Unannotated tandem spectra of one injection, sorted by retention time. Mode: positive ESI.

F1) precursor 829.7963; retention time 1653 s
strong (>30%): 523.4077 570.4918
medium (5-30%): 569.8726
weak (<5%): 812.6237

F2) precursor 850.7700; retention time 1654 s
strong (>30%): 550.4339 551.4120 576.4898 577.4678 578.4611 579.4267 833.6653
medium (5-30%): 549.4535 575.4357 605.4504

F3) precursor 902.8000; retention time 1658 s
strong (>30%): 602.5003 603.4836 604.5091 605.4909 885.7079
medium (5-30%): 601.4523 867.7872 884.7545
weak (<5%): 886.3088

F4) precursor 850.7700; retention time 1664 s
strong (>30%): 550.4783 551.4562 552.4561 553.4515 576.5015 577.4613
medium (5-30%): 575.4931 578.4545 579.4704 833.6309

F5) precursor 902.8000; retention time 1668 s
strong (>30%): 602.4699 603.4601 604.4542 605.4755 885.6889
medium (5-30%): 600.4602 601.4773 629.4749 867.6835 884.7609

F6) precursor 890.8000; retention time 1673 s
strong (>30%): 589.5112 590.5240 591.5253 592.5339 593.5340 602.5303 603.5218 604.5347 873.7651
medium (5-30%): 605.5295

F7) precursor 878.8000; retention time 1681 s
strong (>30%): 578.5227 579.4897 604.5665 605.5267
medium (5-30%): 577.5460 603.5613 861.7415
weak (<5%): 860.7062

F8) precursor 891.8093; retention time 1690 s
strong (>30%): 591.5237 592.4987 604.5111
medium (5-30%): 603.5052 874.6568

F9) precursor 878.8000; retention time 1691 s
strong (>30%): 577.5385 578.5099 579.4947 604.5572 605.5111
medium (5-30%): 576.4962 580.5078 581.4899 603.5240 861.6611

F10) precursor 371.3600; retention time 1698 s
strong (>30%): 162.0542 216.0833 243.1112 244.1421 245.1281 258.1509 259.1564 260.1750 274.1634 288.2222

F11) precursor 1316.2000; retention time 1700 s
strong (>30%): 1297.9098 1299.0243 1316.1810
medium (5-30%): 1123.9042 1183.8337 1185.1373 1266.9336 1268.4241 1279.8988 1291.1467

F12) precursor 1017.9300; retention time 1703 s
strong (>30%): 369.3377 649.5943
medium (5-30%): 493.5423 565.5721 647.5745
weak (<5%): 243.1603 729.6697 737.7784

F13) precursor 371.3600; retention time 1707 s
strong (>30%): 162.0834 190.1232 234.2119 244.1872 245.2034 259.1985 260.2509 261.2293 288.2529 289.2552

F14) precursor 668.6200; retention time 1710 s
strong (>30%): 369.3352 370.3231 371.3464
medium (5-30%): 650.5891
weak (<5%): 409.1013 547.3624 637.4134 651.4558

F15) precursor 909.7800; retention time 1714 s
strong (>30%): 625.5022 627.4813
medium (5-30%): 599.4465 603.4608 605.5349 608.5119 626.5121 628.4448 653.5173
weak (<5%): 606.5189

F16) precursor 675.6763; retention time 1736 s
strong (>30%): 305.1489 306.1923 307.1988
medium (5-30%): 369.2763 370.2127 657.5619
weak (<5%): 371.2671

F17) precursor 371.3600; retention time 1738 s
strong (>30%): 162.0956 216.1673 243.1792 244.2302 245.2289 258.2504 259.2545 260.2497 274.2706 288.2993

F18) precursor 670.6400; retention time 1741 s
strong (>30%): 303.1902 369.3878
medium (5-30%): 367.2247 371.4191 430.3096 540.2290 555.4119 624.4675 652.6351 653.5649

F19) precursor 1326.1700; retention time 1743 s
strong (>30%): 674.5751 840.9384 1103.7026 1107.0366 1136.2795 1266.8561 1282.4210 1296.3611 1307.4821 1308.3059

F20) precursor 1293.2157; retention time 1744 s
strong (>30%): 1039.7913 1040.6930 1041.9164 1042.8523 1060.7087 1109.9169 1234.2687 1275.8718 1277.0869
medium (5-30%): 1081.7913

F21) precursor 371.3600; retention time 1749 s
strong (>30%): 136.0738 161.0789 162.0847 190.1156 216.2328 234.2342 244.1830 245.2001 260.2537 289.2766

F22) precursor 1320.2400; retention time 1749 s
strong (>30%): 1246.3293 1260.1390 1302.0077
medium (5-30%): 1071.6825 1188.0682 1259.4700 1261.0405 1262.1064 1284.1237 1302.9144

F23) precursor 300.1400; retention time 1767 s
strong (>30%): 283.3504
medium (5-30%): 121.9700 200.0499 229.0802 238.1869 240.1687 245.2547 246.3120 258.1958 264.2688

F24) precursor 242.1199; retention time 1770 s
strong (>30%): 181.9908 224.1930
medium (5-30%): 169.2190 183.1815 184.1403 196.2112 200.0338 206.1097 223.2823 225.1743

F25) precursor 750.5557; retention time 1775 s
strong (>30%): 614.2805 626.5269 663.4387 665.4725 690.4909 692.0627 732.6143 733.6276
medium (5-30%): 650.5070 676.4130

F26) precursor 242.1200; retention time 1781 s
strong (>30%): 169.0601 181.8849 182.9693 224.1320 225.1203
medium (5-30%): 98.0862 184.0955 196.2493 200.0422 214.0065

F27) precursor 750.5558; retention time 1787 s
strong (>30%): 663.4496 732.2833 733.2904
medium (5-30%): 382.0846 614.0512 615.1195 665.2129 690.4125 691.2732 692.4277

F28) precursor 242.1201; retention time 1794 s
strong (>30%): 182.0111 224.0623 225.1941
medium (5-30%): 98.0991 169.1083 181.1689 183.0352 197.2175 200.1591 223.1672

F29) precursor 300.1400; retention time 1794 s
strong (>30%): 199.0981 200.0442 240.1484 282.3026 283.7211
medium (5-30%): 124.0815 126.1641 132.0663 149.0947 226.0166

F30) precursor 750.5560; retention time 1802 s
strong (>30%): 663.4042 665.1617 686.3705 690.4655 692.4991 714.6151 715.6069 731.8994 732.8262 733.6047

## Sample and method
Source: Homo sapiens
Acquired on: LTQ Velos ETD
Sample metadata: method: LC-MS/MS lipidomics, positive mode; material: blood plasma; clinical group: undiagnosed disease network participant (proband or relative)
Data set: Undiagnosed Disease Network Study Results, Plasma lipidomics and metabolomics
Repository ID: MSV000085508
